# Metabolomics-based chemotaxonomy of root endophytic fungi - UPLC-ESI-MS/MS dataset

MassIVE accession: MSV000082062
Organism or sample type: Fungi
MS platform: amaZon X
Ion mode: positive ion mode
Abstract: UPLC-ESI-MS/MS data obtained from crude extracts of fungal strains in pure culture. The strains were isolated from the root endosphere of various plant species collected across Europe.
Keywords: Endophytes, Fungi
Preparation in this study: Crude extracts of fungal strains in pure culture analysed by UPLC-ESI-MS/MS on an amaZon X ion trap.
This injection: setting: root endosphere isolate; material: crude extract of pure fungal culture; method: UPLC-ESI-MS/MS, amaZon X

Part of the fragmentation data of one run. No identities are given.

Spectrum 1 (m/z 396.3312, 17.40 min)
mz: 340.3677,130.1631,341.3522,377.2357,134.1100,284.3073,323.2312,311.0769,378.2358,394.2422,322.2470,283.0856,379.3367
norm. int.: 1.000,0.718,0.249,0.160,0.139,0.096,0.093,0.084,0.054,0.048,0.047,0.034,0.032

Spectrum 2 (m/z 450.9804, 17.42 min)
mz: 190.1039,322.1935,312.3345,134.0622,350.3567,432.3378,239.0934,379.2992,306.1360,191.1055,378.3438,337.1100,401.4027,449.3665,323.2323,368.3412,394.3542,395.3173,338.1161,310.3543,250.1087,324.1720,149.1098,321.0492,434.2372,399.3239,326.2305,210.0851,321.3354,400.3618,147.0530,433.3857,333.3261,407.2358,194.0167,133.0576
norm. int.: 1.000,0.927,0.693,0.669,0.475,0.413,0.402,0.323,0.275,0.259,0.252,0.246,0.236,0.204,0.194,0.184,0.182,0.175,0.166,0.166,0.162,0.161,0.159,0.148,0.138,0.137,0.137,0.134,0.130,0.128,0.126,0.124,0.121,0.105,0.105,0.101

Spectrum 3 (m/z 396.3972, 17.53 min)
mz: 340.3804,130.1443,323.2455,377.2980,134.0966,311.0947,322.2465,394.3078,341.3097,283.0937,349.1468,324.1799,284.2604,269.1226,378.1083,251.1345,310.1668,348.1600,227.1340,296.9800,375.6556,223.0700,131.0792,268.1216,378.3652,285.2504,373.1169,379.2545,135.1590,171.9946,293.1616,350.1737,305.1696,368.9987,307.1869,339.0853
norm. int.: 1.000,0.812,0.663,0.540,0.456,0.396,0.357,0.283,0.252,0.151,0.149,0.146,0.127,0.127,0.124,0.117,0.099,0.087,0.086,0.083,0.076,0.074,0.072,0.072,0.071,0.068,0.067,0.059,0.059,0.057,0.057,0.056,0.055,0.054,0.053,0.052

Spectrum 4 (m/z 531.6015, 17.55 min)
mz: 515.2722,349.1612,513.4189,317.1115,514.3369,163.0919,485.3427,319.1872,512.2849,481.3896,313.2428,486.2504,225.1453,490.3275,516.2640,441.3884,430.2442,463.3979,177.1191,164.9979,466.7095,529.4595,374.1156,419.8068,502.2837,226.8058,353.3681,348.2835,407.3605,344.9290,465.1662,363.2959,451.0034,512.5314,242.2718,330.3340
norm. int.: 1.000,0.738,0.641,0.490,0.461,0.447,0.376,0.365,0.334,0.294,0.286,0.267,0.247,0.246,0.239,0.205,0.200,0.199,0.199,0.196,0.195,0.194,0.187,0.184,0.182,0.181,0.177,0.177,0.171,0.171,0.168,0.166,0.163,0.162,0.157,0.156

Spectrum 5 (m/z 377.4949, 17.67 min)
mz: 293.1536,251.1198,253.1793,307.2052,283.1896,297.1788,294.1880,252.1421,157.0543,195.0885,213.1223,335.1743,183.0815,199.1075,227.1404,279.2071,223.1279,211.1047,269.2008,321.1960,295.2486,308.2083,309.1794,298.1838,265.2959,237.1477,185.1678
norm. int.: 1.000,0.376,0.245,0.193,0.187,0.161,0.160,0.147,0.085,0.085,0.079,0.079,0.078,0.077,0.074,0.069,0.068,0.066,0.062,0.057,0.054,0.051,0.047,0.042,0.040,0.039,0.033

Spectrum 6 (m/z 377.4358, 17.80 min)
mz: 293.1580,251.1488,307.1996,197.0818,253.1223,159.0638,279.2342,227.0470,321.1702,297.1953,195.1024,223.0479,183.0615,211.1082,283.1422,250.0846,249.0874,308.7937,209.0637,269.2134,303.1477,292.2142,199.1348,294.1471,306.2293,335.2174,213.0896,311.1035,337.1915,157.1106,265.2042,310.2314,321.8342,358.7539,241.2318,259.0852
norm. int.: 1.000,0.353,0.220,0.198,0.173,0.169,0.115,0.109,0.108,0.103,0.093,0.093,0.081,0.075,0.071,0.067,0.064,0.059,0.058,0.057,0.057,0.056,0.056,0.054,0.051,0.050,0.048,0.048,0.048,0.048,0.048,0.044,0.040,0.040,0.039,0.037

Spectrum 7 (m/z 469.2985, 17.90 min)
mz: 339.1377,337.1270,299.1653,335.1181,338.1466,419.2276,412.2337,336.1593,328.1316,399.2087,326.1766,434.7234,327.1552,385.2018,413.2623,300.2006,427.1989,259.0649,406.2034,340.1520,313.1367,341.1243,441.2923,426.2419,359.1914,288.1033,372.2634,187.1119,392.1846,420.1943,405.2611,370.1623,397.2196,342.1767,458.6547,411.2406
norm. int.: 1.000,0.931,0.567,0.475,0.383,0.346,0.341,0.340,0.338,0.327,0.311,0.305,0.305,0.303,0.299,0.283,0.279,0.263,0.244,0.241,0.239,0.239,0.235,0.231,0.229,0.192,0.192,0.191,0.187,0.185,0.184,0.181,0.179,0.179,0.177,0.175

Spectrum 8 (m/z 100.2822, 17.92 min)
mz: 100.6257
norm. int.: 1.000

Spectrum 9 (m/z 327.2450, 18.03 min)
mz: 186.1772,305.1548,302.8203,187.1117,285.0804,299.1223,314.1677,292.0855,298.1874,306.0663,231.0244,307.1609,271.1153,303.7741,272.1212,304.6990,241.1335,195.0719,265.0706,225.0350,251.0957,237.9418,279.0593,293.1008,255.1649,280.3033,185.0791,227.1729,196.0532,318.3031
norm. int.: 1.000,0.197,0.121,0.120,0.113,0.100,0.095,0.091,0.082,0.079,0.076,0.076,0.070,0.066,0.066,0.065,0.061,0.056,0.055,0.054,0.053,0.051,0.051,0.051,0.049,0.047,0.047,0.046,0.045,0.044

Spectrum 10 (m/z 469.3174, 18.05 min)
mz: 339.1398,337.1656,299.2044,433.2692,420.2860,335.2195,419.2734,447.3186,336.1998,328.1621,385.2622,392.2732,299.7825,433.7269,441.2317,432.2668,341.0898,317.2175,434.8019,342.1380,399.1932,413.2908,340.0890,412.2795,327.1981,406.2946,255.0985,427.2122,384.7325,426.6664,391.1685,329.2004,334.1886,426.2349,384.1360,435.3163
norm. int.: 1.000,0.514,0.464,0.361,0.303,0.291,0.289,0.282,0.271,0.261,0.256,0.251,0.247,0.232,0.229,0.203,0.202,0.200,0.186,0.184,0.184,0.181,0.176,0.176,0.174,0.169,0.157,0.151,0.145,0.140,0.136,0.136,0.134,0.133,0.131,0.127

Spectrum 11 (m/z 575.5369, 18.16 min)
mz: 558.4467,556.5638,313.2605,352.1807,559.4434,319.1968,557.0486,334.2049,547.5995,554.6285,551.2478,565.2566,573.4669,566.1218,553.3010,531.0149,555.9237,413.2688,566.5405,263.3279,245.1427,552.2534,534.8395,371.3346,546.2690,455.4723,539.5198,333.2039,383.9041,405.2213,277.1860,571.7146,562.1945,560.9847,557.5490,317.1622
norm. int.: 1.000,0.888,0.633,0.587,0.563,0.552,0.544,0.533,0.524,0.518,0.470,0.462,0.457,0.444,0.425,0.406,0.396,0.390,0.378,0.375,0.368,0.359,0.356,0.343,0.339,0.332,0.329,0.312,0.302,0.286,0.286,0.281,0.275,0.270,0.270,0.261

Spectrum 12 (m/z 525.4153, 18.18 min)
mz: 508.4443,502.5542,506.4429,503.1304,505.4312,505.0320,523.5295,496.8755,509.3223,327.1544,445.1775,513.5991,515.7051,480.0896,501.3807,464.4034,396.9550,303.7285,466.3306,522.8431,421.7812,508.1522,483.5624,490.9919,500.6523,493.1296,378.3343,505.8795,347.8672,521.4773,435.0510,515.4164
norm. int.: 1.000,0.742,0.567,0.501,0.454,0.436,0.389,0.364,0.359,0.349,0.345,0.338,0.306,0.303,0.296,0.290,0.278,0.265,0.255,0.247,0.237,0.236,0.233,0.230,0.227,0.223,0.216,0.216,0.213,0.212,0.208,0.206
